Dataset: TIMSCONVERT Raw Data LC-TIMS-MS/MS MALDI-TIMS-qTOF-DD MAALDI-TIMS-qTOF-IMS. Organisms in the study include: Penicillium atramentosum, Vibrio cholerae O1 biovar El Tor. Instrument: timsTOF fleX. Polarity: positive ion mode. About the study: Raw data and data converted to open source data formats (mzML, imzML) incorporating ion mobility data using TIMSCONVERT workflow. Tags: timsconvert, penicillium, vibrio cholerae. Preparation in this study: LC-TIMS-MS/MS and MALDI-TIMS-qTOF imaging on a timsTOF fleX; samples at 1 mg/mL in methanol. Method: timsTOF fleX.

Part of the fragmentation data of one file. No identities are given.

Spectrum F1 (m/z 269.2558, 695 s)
mass Relative
96.0927 14.9
100.1151 23.0
110.1071 15.6
125.1352 14.5
170.1889 14.5
184.2065 16.0
186.2217 76.1
186.2238 100.0
186.2260 58.7
186.2281 13.7

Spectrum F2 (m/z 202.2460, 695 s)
mass Relative
114.1279 29.0
116.1457 100.0
117.1458 48.2
118.1537 27.7
202.2472 71.9

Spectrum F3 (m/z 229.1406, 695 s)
mass Relative
105.9794 3.4
229.1397 18.8
229.1421 100.0
229.1445 27.3

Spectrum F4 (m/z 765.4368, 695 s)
mass Relative
107.0853 47.7
171.1365 29.2
172.1427 32.8
183.1742 31.8
199.1666 28.2
227.2014 23.1
227.2205 48.2
303.2211 42.6
307.1411 21.5
366.2061 19.5
407.2082 28.2
448.1213 68.7
508.2896 30.8
514.3177 32.8
617.3185 32.3
705.4127 26.1
728.4639 29.2
750.5126 24.1
763.4604 21.5
763.4909 22.0
765.4352 63.6
765.4440 100.0

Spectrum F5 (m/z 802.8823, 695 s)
mass Relative
101.0248 39.5
101.0613 45.6
101.0963 51.1
101.0979 89.6
103.0761 51.4
103.0777 42.8
103.0793 36.2
124.0820 30.7
129.0939 48.3
133.0870 96.3
133.0888 43.8
145.1226 34.0
145.1245 100.0
145.1264 76.3
203.1651 48.9
263.2241 34.6
281.1852 31.9
365.2480 34.0
401.2795 31.9
421.7721 32.8
800.9050 53.5
801.2360 32.5

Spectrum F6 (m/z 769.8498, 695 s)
mass Relative
101.0613 40.2
101.0979 24.4
101.0994 28.2
116.1167 38.4
127.0766 19.7
129.0939 30.9
131.1091 29.3
133.0870 27.6
133.0888 50.2
145.1245 100.0
146.1256 22.2
367.7348 21.9
413.2735 20.5
423.0485 31.3
435.9383 20.3
442.8016 19.7
461.3135 19.7
482.0591 22.2
654.9350 19.7
736.4272 20.1
767.7498 21.9
768.2097 34.4

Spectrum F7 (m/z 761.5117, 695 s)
mass Relative
101.1217 65.2
133.0870 49.2
145.1245 75.4
189.1508 59.4
190.1519 43.8
285.7161 100.0
343.7567 45.5
344.2608 55.6
369.7679 48.1
383.2623 46.5
397.2252 51.9
398.9246 52.4
412.2943 54.0
423.9818 50.8
435.7866 42.8
440.9679 57.8
449.0618 46.0
548.0463 67.9
549.3864 58.3
717.1374 46.0
759.7665 43.3
759.7796 50.2

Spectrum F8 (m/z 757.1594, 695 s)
mass Relative
101.0597 30.8
101.0979 61.0
102.0998 23.0
103.0777 33.9
131.1073 29.6
133.0870 42.1
145.1245 48.1
306.8670 24.8
340.2119 25.7
386.7319 31.0
417.2634 26.4
755.1694 24.8
755.1738 100.0
755.1781 74.0
755.1824 23.0
755.1911 35.8
755.5082 46.9
755.5125 44.4
755.5212 34.6
757.1553 59.0
757.1596 39.6
757.1640 77.7

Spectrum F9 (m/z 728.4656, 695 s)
mass Relative
101.0597 54.4
117.0911 32.0
131.0892 41.7
133.0870 100.0
135.0926 38.2
147.1034 41.7
210.1183 44.3
244.1662 32.4
244.1686 41.7
289.2098 32.4
313.7482 34.2
348.9120 35.1
359.7542 38.2
369.2546 31.2
408.7914 33.8
422.8665 57.9
430.7966 44.7
557.3862 35.1
582.9148 41.7
726.4564 60.1
726.7588 64.0
726.8227 35.5

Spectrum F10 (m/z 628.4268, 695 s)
mass Relative
101.0979 68.8
103.0777 100.0
241.1605 77.4
259.1710 96.9
280.1951 71.9
301.2019 91.5
304.8882 71.9
314.2242 99.3
331.2333 76.6
338.9015 93.8
360.2519 80.5
367.8954 86.0
384.0082 75.0
421.7818 79.7
465.0001 75.0
475.3205 73.5
529.6070 94.6
541.0215 81.2
565.7144 78.2
585.1451 85.2
590.3899 79.7
608.8513 74.3

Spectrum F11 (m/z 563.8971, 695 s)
mass Relative
99.0821 100.0
115.0769 39.0
157.1239 36.5
157.1259 82.2
158.1278 36.1
159.1369 22.9
177.1189 38.7
177.1210 43.0
177.1232 54.8
206.1402 65.0
221.1398 27.2
233.1784 26.0
235.1613 34.7
235.1662 24.5
264.1889 23.8
273.2109 35.4
371.2462 37.6
409.7921 29.2
430.2851 37.9
557.3936 23.8
561.0297 38.1
562.3480 24.7

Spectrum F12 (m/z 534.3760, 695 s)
mass Relative
102.0678 81.7
102.0694 100.0
140.0842 55.8
159.1070 51.7
175.0974 85.0
175.1371 89.2
349.2692 70.8
373.2585 42.5
389.2938 53.3
466.3573 62.5
499.2487 48.3
